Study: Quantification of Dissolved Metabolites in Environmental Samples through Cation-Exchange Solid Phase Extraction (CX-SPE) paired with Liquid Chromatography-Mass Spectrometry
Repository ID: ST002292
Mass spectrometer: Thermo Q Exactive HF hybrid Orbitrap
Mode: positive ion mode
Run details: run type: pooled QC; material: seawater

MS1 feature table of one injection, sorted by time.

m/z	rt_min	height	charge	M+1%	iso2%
133.072	7.89	3.0e4	-	-	-
141.034	7.89	2.3e4	-	-	-
215.088	7.89	2.1e4	-	-	-
166.108	7.90	4.2e4	-	-	-
161.096	7.90	1.5e4	-	-	-
269.088	7.92	8.4e4	-	-	-
155.054	7.92	7.1e4	-	-	-
217.089	7.92	2.8e4	-	-	-
602.662	7.92	2.5e4	-	-	-
475.297	7.92	2.3e4	-	-	-
247.166	7.92	1.8e4	-	-	-
312.144	7.92	1.5e4	-	-	-
327.141	7.94	5.4e4	-	-	-
177.113	7.94	2.0e4	-	-	-
245.150	7.94	1.6e4	-	-	-
502.158	7.95	2.7e4	-	-	-
120.056	7.95	2.4e4	-	-	-
256.984	7.95	2.1e4	-	-	-
237.076	7.95	2.0e4	-	-	-
178.986	7.95	1.9e4	-	-	-
307.044	7.95	1.8e4	-	-	-
135.067	7.95	1.7e4	-	-	-
421.049	7.95	1.5e4	-	-	-
139.097	7.97	2.0e4	-	-	-
153.066	7.97	1.9e4	-	-	-
229.072	7.97	1.5e4	-	-	-
93.034	7.98	2.4e4	-	-	-
85.051	7.98	1.6e4	-	-	-
225.123	8.00	1.8e4	-	-	-
189.074	8.00	1.7e4	-	-	-
103.956	8.00	1.6e4	-	-	-
106.050	8.00	1.3e4	-	-	-
590.064	8.02	2.8e4	-	-	-
106.065	8.02	2.0e4	-	-	-
194.129	8.02	2.0e4	-	-	-
89.060	8.02	1.9e4	-	-	-
141.051	8.02	1.6e4	-	-	-
366.211	8.02	1.4e4	-	-	-
150.091	8.02	1.3e4	-	-	-
139.143	8.03	3.2e4	-	-	-
122.060	8.03	2.0e4	-	-	-
88.040	8.03	1.6e4	-	-	-
140.034	8.05	3.5e4	-	-	-
399.347	8.05	1.8e4	-	-	-
148.112	8.06	2.1e4	-	-	-
158.096	8.06	1.9e4	-	-	-
227.183	8.06	1.4e4	-	-	-
218.936	8.08	2.1e4	-	-	-
98.097	8.08	1.8e4	-	-	-
77.039	8.08	1.5e4	-	-	-
136.971	8.09	5.5e4	-	-	-
550.709	8.09	3.1e4	-	-	-
108.081	8.09	2.3e4	-	-	-
561.082	8.09	2.2e4	-	-	-
212.258	8.09	1.9e4	-	-	-
392.671	8.09	1.7e4	-	-	-
540.535	8.09	1.7e4	-	-	-
138.969	8.11	5.1e4	-	-	-
579.277	8.11	2.3e4	-	-	-
86.097	8.11	1.7e4	-	-	-
406.057	8.11	1.4e4	-	-	-
106.053	8.13	6.3e4	-	-	-
467.147	8.13	3.2e4	-	-	-
141.113	8.13	2.3e4	-	-	-
82.945	8.13	2.1e4	-	-	-
512.504	8.13	2.0e4	-	-	-
141.102	8.13	1.9e4	-	-	-
136.022	8.14	4.7e4	-	-	-
211.169	8.14	1.4e4	-	-	-
445.667	8.16	3.9e4	-	-	-
352.047	8.16	2.5e4	-	-	-
427.155	8.16	2.4e4	-	-	-
179.064	8.16	2.3e4	-	-	-
232.062	8.16	2.2e4	-	-	-
143.118	8.16	1.9e4	-	-	-
289.176	8.16	1.8e4	-	-	-
412.993	8.16	1.7e4	-	-	-
234.185	8.16	1.5e4	-	-	-
89.035	8.16	1.4e4	-	-	-
461.139	8.17	6.8e4	-	-	-
524.216	8.17	4.6e4	-	-	-
160.108	8.17	4.0e4	-	-	-
126.077	8.17	3.4e4	-	-	-
181.097	8.17	2.4e4	-	-	-
579.688	8.17	2.3e4	-	-	-
315.300	8.17	2.3e4	-	-	-
140.986	8.17	2.0e4	-	-	-
207.124	8.17	1.8e4	-	-	-
341.087	8.17	1.7e4	-	-	-
244.118	8.17	1.7e4	-	-	-
121.076	8.17	1.6e4	-	-	-
351.991	8.17	1.6e4	-	-	-
229.072	8.17	1.5e4	-	-	-
275.091	8.17	1.5e4	-	-	-
615.262	8.19	4.5e4	-	-	-
466.991	8.19	3.1e4	-	-	-
88.040	8.19	1.9e4	-	-	-
132.056	8.19	1.6e4	-	-	-
208.170	8.20	2.1e4	-	-	-
122.060	8.24	2.1e4	-	-	-
124.040	8.24	2.1e4	-	-	-
316.188	8.24	2.0e4	-	-	-
115.051	8.24	1.7e4	-	-	-
212.323	8.24	1.4e4	-	-	-
137.082	8.27	4.3e4	-	-	-
152.038	8.27	4.1e4	-	-	-
139.098	8.27	3.0e4	-	-	-
196.108	8.27	2.9e4	-	-	-
98.060	8.27	2.3e4	-	-	-
216.124	8.27	2.2e4	-	-	-
202.108	8.27	2.2e4	-	-	-
177.113	8.27	2.1e4	-	-	-
153.102	8.27	2.0e4	-	-	-
194.129	8.27	2.0e4	-	-	-
462.143	8.27	1.9e4	-	-	-
149.060	8.27	1.8e4	-	-	-
164.093	8.27	1.7e4	-	-	-
181.108	8.27	1.7e4	-	-	-
233.915	8.27	1.6e4	-	-	-
195.113	8.27	1.5e4	-	-	-
251.985	8.27	1.3e4	-	-	-
157.170	8.28	4.6e4	-	-	-
399.347	8.28	2.2e4	-	-	-
209.154	8.28	2.2e4	-	-	-
174.020	8.28	2.0e4	-	-	-
411.260	8.28	1.9e4	-	-	-
680.480	8.28	1.9e4	-	-	-
135.067	8.28	1.6e4	-	-	-
150.091	8.28	1.6e4	-	-	-
184.170	8.28	1.5e4	-	-	-
221.017	8.30	3.6e4	-	-	-
406.203	8.30	3.0e4	-	-	-
266.173	8.30	2.0e4	-	-	-
438.179	8.30	1.7e4	-	-	-
218.936	8.30	1.7e4	-	-	-
152.118	8.31	2.0e4	-	-	-
125.130	8.33	2.1e4	-	-	-
209.128	8.33	1.5e4	-	-	-
396.168	8.34	2.5e4	-	-	-
137.107	8.34	2.3e4	-	-	-
352.047	8.34	2.2e4	-	-	-
105.045	8.36	1.1e5	-	-	-
154.050	8.36	2.6e4	-	-	-
145.076	8.36	2.3e4	-	-	-
113.046	8.36	2.1e4	-	-	-
680.994	8.36	1.9e4	-	-	-
217.089	8.36	1.7e4	-	-	-
218.211	8.36	1.4e4	-	-	-
138.974	8.38	6.1e4	-	-	-
340.619	8.38	2.1e4	-	-	-
237.076	8.38	2.1e4	-	-	-
217.107	8.38	1.9e4	-	-	-
136.022	8.39	5.2e4	-	-	-
252.137	8.39	3.4e4	-	-	-
185.129	8.39	1.9e4	-	-	-
141.051	8.39	1.8e4	-	-	-
198.185	8.39	1.7e4	-	-	-
422.203	8.39	1.7e4	-	-	-
275.104	8.39	1.7e4	-	-	-
475.297	8.39	1.6e4	-	-	-
153.066	8.39	1.5e4	-	-	-
135.044	8.41	2.2e4	-	-	-
159.030	8.41	2.0e4	-	-	-
179.064	8.41	1.9e4	-	-	-
92.071	8.41	1.7e4	-	-	-
285.181	8.41	1.7e4	-	-	-
289.176	8.41	1.6e4	-	-	-
184.108	8.41	1.6e4	-	-	-
211.867	8.41	1.5e4	-	-	-
453.012	8.41	1.4e4	-	-	-
412.104	8.42	2.2e4	-	-	-
278.903	8.42	2.0e4	-	-	-
68.462	8.42	1.5e4	-	-	-
106.053	8.44	6.6e4	-	-	-
606.141	8.44	5.2e4	-	-	-
226.211	8.44	2.1e4	-	-	-
372.961	8.44	2.0e4	-	-	-
86.097	8.44	1.8e4	-	-	-
126.077	8.45	4.0e4	-	-	-
525.653	8.45	2.4e4	-	-	-
183.965	8.47	9.3e4	-	-	-
420.108	8.47	3.2e4	-	-	-
369.101	8.47	2.8e4	-	-	-
395.053	8.50	8.2e4	-	-	-
256.107	8.50	4.2e4	-	-	-
120.081	8.50	4.0e4	-	-	-
224.100	8.50	3.3e4	-	-	-
455.166	8.50	2.9e4	-	-	-
216.095	8.50	2.8e4	-	-	-
166.086	8.50	2.6e4	-	-	-
144.928	8.50	2.4e4	-	-	-
170.118	8.50	2.3e4	-	-	-
243.134	8.50	2.2e4	-	-	-
131.126	8.50	2.0e4	-	-	-
186.076	8.50	2.0e4	-	-	-
314.018	8.50	1.9e4	-	-	-
371.229	8.50	1.9e4	-	-	-
141.102	8.50	1.9e4	-	-	-
108.081	8.50	1.7e4	-	-	-
478.166	8.50	1.5e4	-	-	-
